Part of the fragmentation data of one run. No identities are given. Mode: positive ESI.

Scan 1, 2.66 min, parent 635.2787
133.0847:9 184.0737:6 494.3948:100 553.2557:63 579.2317:28 581.2411:20 581.2609:9 617.4033:24 618.4250:18

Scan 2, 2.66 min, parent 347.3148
121.0999:6 151.0959:100 220.9733:16 330.0061:40

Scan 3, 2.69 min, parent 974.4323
581.2411:14 582.2441:17 637.3023:92 638.3077:100 639.3102:70 640.3105:32 654.3320:26 655.3321:32 656.3354:23 659.2878:18

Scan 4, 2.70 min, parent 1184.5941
119.0853:3 397.1992:5 411.1817:3 531.2737:100 548.2972:8 637.3032:18 654.3281:6 1184.5989:50

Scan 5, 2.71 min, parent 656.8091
526.1818:4 527.1886:8 581.2404:18 582.2476:9 583.2490:36 637.3054:51 639.3122:100 640.3165:9 654.3328:8 656.8087:17

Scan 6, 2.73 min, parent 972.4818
525.1805:2 581.2421:15 637.3062:100 638.3083:7 654.3311:31 655.3353:2 972.4799:24

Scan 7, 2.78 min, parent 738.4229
102.0912:2 102.1283:13 581.2468:4 609.3118:1 621.2795:1 637.3063:11 665.4012:2 721.3724:3 721.4442:1 738.4236:100

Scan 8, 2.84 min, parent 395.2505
59.0646:5 88.1144:15 195.1232:7 321.2089:100 377.1267:14 377.2816:18 378.3323:32

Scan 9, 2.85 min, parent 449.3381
59.0622:34 88.1126:1 348.2285:17 363.3056:3 431.3075:5 432.3018:5 449.3405:100

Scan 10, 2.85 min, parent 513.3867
59.0698:4 133.0836:11 221.1384:7 240.2339:6 379.1754:7 379.2773:5 453.2054:19 453.2412:7 504.8793:20 513.3907:100

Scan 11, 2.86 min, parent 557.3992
122.0707:23 159.0776:10 160.0816:5 175.0134:4 231.0763:6 358.0614:4 436.3250:37 484.1993:11 540.2584:100 548.8871:4

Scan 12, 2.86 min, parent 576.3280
119.0847:27 133.0646:8 263.1245:12 307.1142:4 383.2348:3 397.1985:18 411.1799:8 531.2745:100 531.3192:3 576.3314:64

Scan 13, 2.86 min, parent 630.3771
100.1133:50 119.0838:23 177.0918:21 263.1369:35 397.2100:43 531.0296:16 531.2608:100 531.2886:73 570.2272:17 571.1157:23

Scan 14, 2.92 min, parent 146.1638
58.0667:6 72.0823:76 75.0921:6 84.0827:23 104.9879:2 112.1109:27 129.1384:23 146.1648:100

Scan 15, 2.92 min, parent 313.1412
59.0607:3 91.0553:76 95.0847:4 121.0319:3 149.0226:100 169.1000:4 170.0436:3 205.0840:31 212.1366:3 281.2469:5

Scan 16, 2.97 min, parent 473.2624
59.0628:18 88.0747:2 88.1129:100 301.1427:3 385.3407:4 415.2777:3 438.3627:3 473.2613:97

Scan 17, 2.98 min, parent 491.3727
59.0634:7 362.2111:9 379.1704:7 418.2600:19 455.2919:8 474.2959:10 474.3063:14 482.8590:16 482.8776:8 491.3769:100

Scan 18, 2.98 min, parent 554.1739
207.0309:9 223.0623:25 266.9981:18 281.0491:24 355.0704:69 371.1012:100 519.1439:5 537.1509:11 537.4339:6 554.1760:28

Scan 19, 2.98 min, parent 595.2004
59.0626:18 317.1174:15 317.1324:8 535.2026:7 535.3127:3 535.3436:5 554.2949:2 595.2029:100

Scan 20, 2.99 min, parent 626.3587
88.1123:20 104.1012:1 104.1138:1 566.2141:4 566.3450:4 624.3462:4 626.3580:100

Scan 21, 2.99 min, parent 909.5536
379.2864:7 419.1922:5 553.2521:100 716.3577:3 909.5663:21

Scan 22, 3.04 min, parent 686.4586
221.1738:32 222.1799:9 250.1744:29 266.1692:11 301.1403:8 362.2988:9 391.2918:7 406.2842:10 408.3079:100 669.3401:15

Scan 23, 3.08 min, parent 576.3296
119.0866:16 133.0629:8 149.0268:6 205.0950:6 235.1462:4 263.1236:14 280.1623:6 307.1191:7 397.1964:10 531.2776:100

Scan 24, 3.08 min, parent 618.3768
88.1121:24 119.0843:2 419.1836:3 509.0869:2 531.2694:8 583.4285:2 618.3754:100

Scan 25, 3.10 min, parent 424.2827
237.1467:23 239.1463:9 266.1491:10 323.2295:26 383.2481:4 389.3363:6 407.2926:10 407.3416:12 422.2647:7 424.2794:100

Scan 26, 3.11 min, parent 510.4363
89.0600:4 133.0850:3 184.0769:5 283.1756:10 367.2777:7 450.2664:6 475.4070:6 493.4054:32 493.4322:13 510.4322:100

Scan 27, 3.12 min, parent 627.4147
59.0615:10 88.1142:12 177.1110:8 219.1755:100 301.1360:41 311.2905:8 349.2666:43 523.2144:11 567.1644:15 610.5336:7

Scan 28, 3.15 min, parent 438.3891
159.1176:9 239.1487:10 367.3390:48 378.1140:10 378.1310:20 385.3471:100 397.2721:6 403.3450:8 420.3703:8 421.3249:9

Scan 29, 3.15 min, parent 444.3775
59.0623:32 185.1166:3 309.2112:17 310.2142:50 323.2304:5 324.2293:17 384.2471:8 384.2738:3 427.3867:5 444.3789:100

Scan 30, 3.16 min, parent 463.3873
301.1430:100 320.2973:66 372.2228:29 381.2947:17 403.2420:18 405.2235:16 405.2477:13 428.2737:21 445.3670:46 446.1146:52

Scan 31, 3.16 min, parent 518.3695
159.0627:37 371.2388:8 381.3009:70 399.2727:20 441.3205:37 458.2245:8 460.3724:10 483.3711:11 501.3417:19 518.3642:100

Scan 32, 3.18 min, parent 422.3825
89.0619:4 133.0857:7 195.1202:9 299.2940:2 323.2268:7 340.2037:3 363.1468:2 369.3268:2 405.3576:100 422.3824:58

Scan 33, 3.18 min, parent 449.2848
59.0632:51 104.9926:9 307.2496:10 315.2230:8 356.0661:6 367.2817:100 389.2582:34 389.2957:4 408.3200:8 449.2806:32

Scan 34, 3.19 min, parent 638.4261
59.0623:13 339.2756:2 526.1712:2 526.1942:4 581.2476:2 582.2433:18 603.5109:3 621.2867:2 621.3127:2 638.4304:100

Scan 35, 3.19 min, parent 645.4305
301.0791:3 301.1406:100 361.1404:7 367.2834:11 460.2891:4 525.2313:2 585.3756:4 585.4074:3

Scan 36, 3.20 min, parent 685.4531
172.0329:12 214.0833:9 219.1729:28 329.2507:16 430.0800:9 432.2533:25 644.4498:33 644.4813:17 668.4569:10 685.4540:100

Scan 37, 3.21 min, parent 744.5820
89.0611:1 313.3161:1 357.3371:1 526.2486:1 603.5264:5 603.5463:2 659.3126:1 684.4987:3 727.5562:13 744.5806:100

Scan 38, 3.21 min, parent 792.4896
184.0744:11 202.0830:4 447.2677:2 485.3597:4 486.3423:8 486.3605:25 508.2257:4 734.5884:3 774.5700:21 792.4886:100

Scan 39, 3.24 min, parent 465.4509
322.3106:17 323.2245:29 364.2594:1 383.2470:5 405.2281:20 405.3015:1 424.2915:2 430.2719:1 448.4265:6 465.4520:100

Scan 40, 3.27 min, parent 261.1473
83.0865:26 98.9764:94 141.0008:34 159.0309:50 181.1584:23 201.0647:32 226.1822:64 227.1778:26 244.1887:100 261.1505:37

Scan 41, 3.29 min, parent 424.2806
237.1492:19 265.1451:2 266.1512:3 323.2254:100 341.2349:5 364.2598:4 378.2747:3 383.2508:17 424.2841:40

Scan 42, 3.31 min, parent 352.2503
59.0623:6 74.0976:100 109.1016:4 142.1575:6 233.1991:6 335.1985:8 335.2162:10 335.2657:4 335.2917:22 352.2462:87

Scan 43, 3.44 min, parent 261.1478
98.9753:100 99.9785:31 141.0062:37 159.0344:18 159.9962:12 160.0087:24 160.0354:54 201.0636:40 219.0819:63 226.1449:21

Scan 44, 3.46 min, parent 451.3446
59.0636:31 60.0653:8 60.0826:8 88.1094:3 350.2390:6 350.2468:6 391.2808:5 393.2879:9 434.3271:5 451.3501:100

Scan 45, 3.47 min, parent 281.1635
121.0297:3 122.0303:5 123.0330:4 149.0227:54 150.0262:87 151.0282:100 206.0893:7 207.0924:15 281.1633:21

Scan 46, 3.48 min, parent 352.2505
74.0990:100 149.0210:9 149.1282:5 155.0865:5 197.0926:6 205.0841:6 335.2061:5 335.2837:5 335.2994:21 352.2510:42

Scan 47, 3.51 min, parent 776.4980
59.0618:3 149.0188:1 184.0769:4 371.3149:1 391.2768:2 617.5081:1 635.4931:1 758.4921:3 758.5385:3 776.4970:100

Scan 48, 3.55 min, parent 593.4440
89.0595:3 133.0850:5 177.1116:3 221.1376:1 309.1957:1 458.7843:2 584.9303:21 585.4328:1 591.5618:1 593.4406:100

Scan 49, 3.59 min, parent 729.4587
59.0620:7 451.3587:2 455.2231:2 455.2526:3 673.4039:17 685.1874:1 712.4532:3 712.5851:3 727.0801:4 729.4507:100

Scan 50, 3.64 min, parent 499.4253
59.0625:100 295.1970:38 301.1447:26 338.2374:22 373.9663:35 413.2719:26 414.2737:16 441.3278:26 464.3737:20 479.2639:13

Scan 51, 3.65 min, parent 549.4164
89.0604:4 133.0846:7 177.1129:4 317.1047:9 406.2543:3 489.2552:18 532.2805:9 540.9023:38 547.3309:3 549.4150:100

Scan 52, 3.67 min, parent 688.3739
149.0209:9 285.1697:9 391.2842:28 392.2845:16 393.2850:17 431.2281:24 549.2642:13 551.2801:41 671.3419:59 688.3691:100

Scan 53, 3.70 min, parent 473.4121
59.0628:47 88.1164:3 102.1328:1 195.0916:2 283.2012:1 413.2635:45 414.2662:6 415.2742:2 473.4095:100

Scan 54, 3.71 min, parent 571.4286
59.0637:2 133.0881:4 155.1033:2 293.2178:3 383.3326:2 413.2669:32 527.2144:4 554.4045:4 562.9233:10 571.4200:100

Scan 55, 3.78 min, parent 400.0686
88.1112:96 175.0199:20 311.2919:50 318.1107:18 338.9776:28 382.2981:40 382.3382:100 383.1942:10 383.3116:50 383.3213:30

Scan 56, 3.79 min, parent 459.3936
59.0626:32 69.0463:3 88.1147:7 301.1422:24 399.3372:4 401.3409:7 424.3728:9 441.3737:4 442.3765:10 459.3883:100

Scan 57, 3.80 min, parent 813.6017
184.0764:4 301.1406:3 413.2650:100 628.5375:7 813.5979:42

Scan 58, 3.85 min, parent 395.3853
59.0632:14 127.0871:10 149.0233:10 150.0243:13 151.0276:17 244.9671:10 335.3214:12 377.1346:24 378.2761:14 395.3872:100

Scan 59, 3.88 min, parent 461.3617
71.0619:13 133.0827:11 177.1158:5 301.1375:4 318.1938:5 401.3391:13 415.2479:13 444.3296:17 452.8502:46 461.3582:100

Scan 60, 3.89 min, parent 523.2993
115.0579:30 117.0687:41 132.1357:100 133.1413:32 221.1316:80 312.2900:32 312.3082:52 413.2732:44 463.2949:71 463.3830:31

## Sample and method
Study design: Lipidomics of HuH-7_Lok liver cells with stable overexpression of NAFLD-associated genes (TM6SF2 wild type and E167K variant) or antisense knockdown, grown in delipidated serum medium and loaded with oleic acid. The design compares variant and wild-type overexpression with vector controls, and knockdown with scrambled controls.
Run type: pooled QC
Method: positive mode QTOF
Project: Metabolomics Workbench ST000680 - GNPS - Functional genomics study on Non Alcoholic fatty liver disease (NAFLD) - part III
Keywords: Metabolomics Workbench, ST000680, MS analysis
Accession: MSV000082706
